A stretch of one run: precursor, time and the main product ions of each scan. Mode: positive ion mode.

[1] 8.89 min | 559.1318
#mass,RelativeIntensity
223.063,5
224.062,2
225.064,3
227.039,4
268.993,2
281.049,1
282.051,2
283.050,2
283.179,1
285.010,2
287.006,2
299.070,2
300.059,2
301.056,2
302.059,2
337.233,3
343.020,2
355.065,2
356.069,1
357.071,8
358.064,2
373.105,2
543.394,2
557.382,2
557.459,2
559.132,100

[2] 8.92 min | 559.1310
#mass,RelativeIntensity
73.048,2
198.862,2
223.064,6
224.064,2
225.039,3
225.067,4
226.041,2
227.039,3
267.001,2
281.171,2
282.053,1
283.049,2
283.187,2
285.006,2
286.009,1
288.015,2
299.057,2
300.059,2
301.062,5
303.020,2
337.236,2
339.249,2
355.067,3
356.076,3
357.068,9
358.059,5
557.405,2
559.132,100

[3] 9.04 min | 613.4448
#mass,RelativeIntensity
109.100,5
138.906,8
165.094,4
179.142,5
221.113,11
252.093,4
254.822,4
262.261,4
279.233,11
281.246,4
283.124,4
299.256,4
335.218,4
597.453,4
599.460,6
611.318,4
611.423,10
613.444,100

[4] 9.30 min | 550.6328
#mass,RelativeIntensity
105.071,6
121.102,5
149.133,4
161.136,5
184.889,5
223.060,5
355.072,5
547.497,4
550.630,100

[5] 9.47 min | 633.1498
#mass,RelativeIntensity
73.047,2
149.047,1
223.063,6
224.068,2
225.057,3
226.044,1
227.041,1
266.999,1
283.052,2
285.011,5
286.009,1
287.008,3
299.064,4
300.063,2
301.060,6
302.068,1
342.028,1
355.071,5
356.070,4
357.069,12
358.067,2
359.029,2
360.029,1
361.029,2
371.100,1
373.104,2
374.098,1
633.149,100

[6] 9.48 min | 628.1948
#mass,RelativeIntensity
73.046,5
149.047,8
207.033,5
223.064,53
224.065,14
225.043,17
226.043,4
267.000,12
281.051,10
282.051,5
285.010,33
286.010,12
297.081,7
299.063,41
300.062,7
301.057,11
303.025,4
341.022,6
342.021,5
355.070,100
356.070,41
357.069,16
359.030,23
360.029,12
361.027,4
371.104,22
372.101,7
429.089,6

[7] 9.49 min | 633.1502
#mass,RelativeIntensity
73.047,2
207.039,1
223.064,6
224.064,3
225.059,2
226.040,1
227.042,2
242.852,1
267.004,1
268.989,1
283.049,3
285.009,3
286.008,3
287.006,4
299.064,5
300.063,3
301.062,4
343.016,1
355.071,7
356.068,3
357.067,11
358.068,3
359.029,1
359.065,1
360.026,1
361.030,3
373.098,2
633.149,100

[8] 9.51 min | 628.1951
#mass,RelativeIntensity
73.048,6
91.058,5
149.046,6
207.033,8
223.065,46
224.066,10
225.045,21
227.044,4
266.997,13
268.994,4
281.050,14
282.050,7
285.011,39
286.015,8
297.086,6
299.062,52
300.062,13
301.059,6
355.070,100
356.070,33
357.067,20
359.030,27
360.030,7
371.101,27
372.099,5
429.088,7
430.091,5
625.041,7

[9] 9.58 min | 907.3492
#mass,RelativeIntensity
283.019,5
625.522,1
647.501,1
739.380,1
886.384,1
887.375,1
903.374,1
907.351,100

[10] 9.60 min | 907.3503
#mass,RelativeIntensity
283.018,2
515.200,1
768.286,1
786.304,1
886.362,1
907.351,100

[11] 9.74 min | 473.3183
#mass,RelativeIntensity
242.847,5
249.066,19
305.128,67
306.134,18
361.193,100
362.196,32
363.196,6
417.252,27
471.321,6

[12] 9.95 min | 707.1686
#mass,RelativeIntensity
167.057,2
223.061,3
224.069,3
225.048,2
281.049,3
283.050,2
284.813,2
285.019,2
286.011,3
287.006,2
299.065,5
300.061,2
301.059,4
343.997,2
355.073,10
356.073,7
357.071,11
358.072,3
359.030,3
361.027,5
371.099,2
372.100,2
373.093,2
429.085,2
430.091,3
431.089,3
705.531,3
707.169,100

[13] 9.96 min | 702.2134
#mass,RelativeIntensity
73.047,5
149.044,5
167.055,6
223.063,43
224.067,13
225.043,13
266.998,8
281.051,20
285.011,29
286.009,7
297.084,9
299.061,38
300.066,13
341.022,9
355.070,100
356.070,34
357.068,18
358.071,5
359.028,36
360.029,11
361.020,8
371.100,27
372.099,9
373.087,7
429.089,31
430.092,14
431.087,7
445.125,7

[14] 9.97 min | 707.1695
#mass,RelativeIntensity
73.047,2
167.054,2
223.063,5
224.066,2
225.061,3
283.051,2
285.008,3
286.011,2
287.006,3
299.065,3
300.061,2
301.059,4
341.015,2
355.070,6
356.072,6
357.067,12
358.068,3
359.029,3
360.030,2
361.027,5
371.103,2
372.099,2
373.098,3
429.091,2
430.093,2
431.097,3
432.083,2
707.169,100

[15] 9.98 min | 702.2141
#mass,RelativeIntensity
73.048,10
149.044,11
167.054,9
223.064,55
224.064,8
225.044,17
267.000,12
281.052,16
285.011,37
286.012,10
297.082,15
299.062,50
300.062,10
301.061,8
341.016,13
355.070,100
356.069,37
357.068,21
359.029,43
360.030,14
361.027,8
371.101,21
372.103,10
373.088,9
429.088,29
430.089,9
431.089,8
445.120,7

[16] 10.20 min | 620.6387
#mass,RelativeIntensity
125.991,3
269.936,4
287.948,3
289.942,7
290.929,4
291.939,4
311.949,3
331.955,10
333.947,3
349.964,3
351.961,8
352.943,3
353.958,3
373.966,3
393.971,22
395.969,5
411.986,3
413.976,14
415.974,17
455.987,21
457.984,6
475.994,22
477.990,37
478.986,3
540.006,100
541.009,11
558.017,32
559.022,3

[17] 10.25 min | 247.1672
#mass,RelativeIntensity
80.050,4
83.062,4
93.068,4
107.062,11
121.102,4
124.086,100
125.088,4
148.087,19
165.115,11

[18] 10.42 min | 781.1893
#mass,RelativeIntensity
149.045,2
167.055,2
223.065,5
225.064,3
267.001,2
281.051,2
283.049,2
285.010,3
286.003,2
287.012,3
299.064,8
300.060,3
301.062,4
341.021,2
355.071,11
356.072,11
357.069,12
358.066,3
359.031,6
360.030,3
361.027,4
371.099,4
372.102,5
373.101,4
430.090,2
431.085,5
432.094,2
781.187,100

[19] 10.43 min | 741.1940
#mass,RelativeIntensity
147.066,17
149.045,33
150.046,7
167.056,24
221.085,16
225.044,19
239.095,25
281.050,38
282.049,8
283.053,6
285.008,9
299.063,100
300.062,26
301.058,14
341.017,21
343.014,6
344.979,16
346.978,6
355.071,28
356.072,6
359.028,51
360.028,21
361.027,10
415.039,26
416.039,11
417.033,10
429.088,12
430.090,7

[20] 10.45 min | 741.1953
#mass,RelativeIntensity
73.047,8
147.065,20
149.045,27
164.921,15
167.055,29
221.084,8
225.044,20
239.094,23
240.096,5
281.051,34
282.054,6
283.050,6
285.014,6
299.062,100
300.063,21
301.061,11
341.017,16
342.022,7
344.980,13
355.068,15
359.030,51
360.032,11
361.031,7
415.038,20
416.036,7
417.034,6
429.089,9
430.087,5

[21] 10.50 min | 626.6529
#mass,RelativeIntensity
142.937,3
190.902,9
209.077,4
222.882,4
245.938,3
290.945,3
310.996,3
331.953,6
332.959,3
351.965,3
355.071,3
393.979,8
414.980,5
457.987,5
478.988,11
540.008,9
541.017,16
542.017,9
559.017,5
560.012,4
623.032,100
624.033,91
625.041,13

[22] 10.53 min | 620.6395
#mass,RelativeIntensity
125.992,4
269.939,4
287.949,4
289.943,5
290.928,3
291.938,4
329.959,4
331.955,11
333.950,4
351.962,7
352.941,3
353.956,5
373.963,4
393.972,22
395.966,4
413.977,13
415.972,14
416.958,4
455.988,21
457.984,7
475.996,21
477.990,40
478.982,4
495.999,3
540.006,100
541.007,11
558.018,33
559.024,5

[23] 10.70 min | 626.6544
#mass,RelativeIntensity
190.901,8
204.975,4
223.066,5
225.043,3
247.934,4
253.135,4
267.116,5
289.941,4
299.053,4
351.963,4
355.072,9
356.066,3
371.099,4
393.972,5
394.979,4
455.992,4
476.996,6
477.988,3
478.997,8
540.008,4
541.008,14
542.010,11
559.012,8
560.023,5
622.027,8
623.034,100
624.032,97
625.032,13

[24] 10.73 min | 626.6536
#mass,RelativeIntensity
124.089,3
190.905,5
223.063,7
265.105,3
267.122,3
285.009,4
289.951,3
331.959,5
341.148,3
351.967,3
355.074,6
360.032,3
393.970,3
394.976,4
395.974,3
416.968,6
477.004,4
477.998,7
478.990,6
479.999,3
541.008,12
542.014,9
559.013,7
560.021,6
623.034,100
623.945,3
624.034,93
625.037,12

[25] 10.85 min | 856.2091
#mass,RelativeIntensity
223.064,14
225.061,7
285.010,9
287.008,10
299.063,17
300.063,12
301.063,16
302.062,6
343.017,7
355.070,38
356.071,43
357.068,48
358.069,21
359.030,14
359.065,10
360.029,10
361.026,12
371.101,9
372.102,15
373.098,18
374.097,9
375.091,7
429.087,8
430.089,11
431.085,14
445.118,6
446.124,6
856.209,100

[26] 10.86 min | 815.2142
#mass,RelativeIntensity
73.046,7
147.068,8
149.045,21
167.055,20
221.087,17
225.043,15
239.096,43
240.096,9
241.093,5
281.051,18
285.010,29
299.063,55
300.064,11
301.059,12
341.019,10
344.980,9
355.071,100
356.071,37
357.067,18
359.030,26
360.033,6
361.026,8
415.039,18
416.035,6
417.033,5
418.997,9
429.086,7
736.535,7

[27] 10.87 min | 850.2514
#mass,RelativeIntensity
73.047,6
149.045,6
167.055,6
223.063,26
224.065,6
225.042,7
281.051,12
285.011,15
286.011,5
297.083,8
299.062,36
300.064,9
301.059,5
341.018,11
355.070,100
356.071,34
357.068,22
358.069,5
359.029,33
360.028,12
361.028,5
371.102,35
372.101,13
373.092,9
429.089,22
430.091,10
431.089,5
445.123,9

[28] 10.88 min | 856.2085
#mass,RelativeIntensity
223.064,18
224.065,12
225.062,14
285.011,14
286.010,16
287.007,14
299.063,31
300.063,15
301.060,22
342.020,10
343.017,10
355.070,72
356.071,60
357.069,70
358.069,38
359.030,24
359.064,16
360.030,14
361.026,24
371.099,19
372.102,21
373.099,27
429.086,11
430.086,10
431.091,19
432.090,13
447.124,13
856.207,100

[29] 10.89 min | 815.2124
#mass,RelativeIntensity
147.065,9
149.045,17
167.056,15
221.087,12
225.041,12
226.050,6
239.096,38
240.099,11
267.003,17
281.055,13
282.047,8
283.045,6
285.011,25
299.062,40
300.062,18
301.060,10
341.014,14
344.975,12
355.071,100
356.071,42
357.066,12
358.072,9
359.033,18
360.027,15
400.983,7
415.039,20
417.023,7
418.993,9

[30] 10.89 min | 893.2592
#mass,RelativeIntensity
147.064,10
149.044,9
223.063,18
225.045,6
239.097,14
281.052,13
285.011,7
286.009,5
295.109,5
297.080,5
299.064,29
300.065,6
341.020,10
355.071,100
356.072,38
357.070,13
359.030,36
361.026,5
371.102,23
372.101,8
373.097,5
415.037,11
416.035,5
429.091,26
430.087,15
431.084,4
445.122,13
504.109,5

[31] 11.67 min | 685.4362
#mass,RelativeIntensity
685.436,100

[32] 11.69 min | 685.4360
#mass,RelativeIntensity
685.436,100

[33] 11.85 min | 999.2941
#mass,RelativeIntensity
149.046,9
223.065,12
225.043,9
239.099,6
267.003,7
281.051,13
285.007,10
297.081,17
299.064,38
300.064,7
301.064,13
341.019,14
355.071,100
356.071,37
357.068,22
359.031,29
361.022,9
371.101,44
372.102,15
373.091,13
374.082,5
415.031,6
429.092,35
430.091,13
431.086,9
445.117,19
446.125,6
503.109,9

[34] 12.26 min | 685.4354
#mass,RelativeIntensity
132.986,4
140.976,4
156.985,6
176.031,4
176.065,5
197.080,5
216.923,12
226.952,9
683.348,4
685.435,100

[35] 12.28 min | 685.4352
#mass,RelativeIntensity
156.985,6
158.961,6
189.054,7
216.924,6
226.949,6
323.151,6
685.434,100

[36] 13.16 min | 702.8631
#mass,RelativeIntensity
90.978,7
158.964,31
216.920,3
226.952,100
227.961,2
252.874,2
280.893,2
294.939,5
296.867,3
362.926,16
430.914,4

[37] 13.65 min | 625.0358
#mass,RelativeIntensity
289.943,1
331.954,1
351.961,1
393.971,3
413.979,2
415.973,2
455.988,3
475.995,3
477.990,5
540.006,12
541.010,2
558.017,4
622.029,100
623.032,18

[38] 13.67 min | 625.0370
#mass,RelativeIntensity
331.955,1
351.959,1
393.970,3
413.978,2
415.974,2
455.987,2
475.994,2
477.989,4
540.006,11
541.010,2
558.018,4
622.029,100
623.032,19

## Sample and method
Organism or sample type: Homo sapiens
MS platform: maXis
Study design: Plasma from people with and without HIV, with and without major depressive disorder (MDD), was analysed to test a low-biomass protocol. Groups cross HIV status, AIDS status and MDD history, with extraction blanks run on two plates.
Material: blood plasma
Clinical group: HIV+, Current MDD
Mdd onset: Before HIV
Project: HNRC Plasma Samples - HIV+ and Control Patients - U19
Accession: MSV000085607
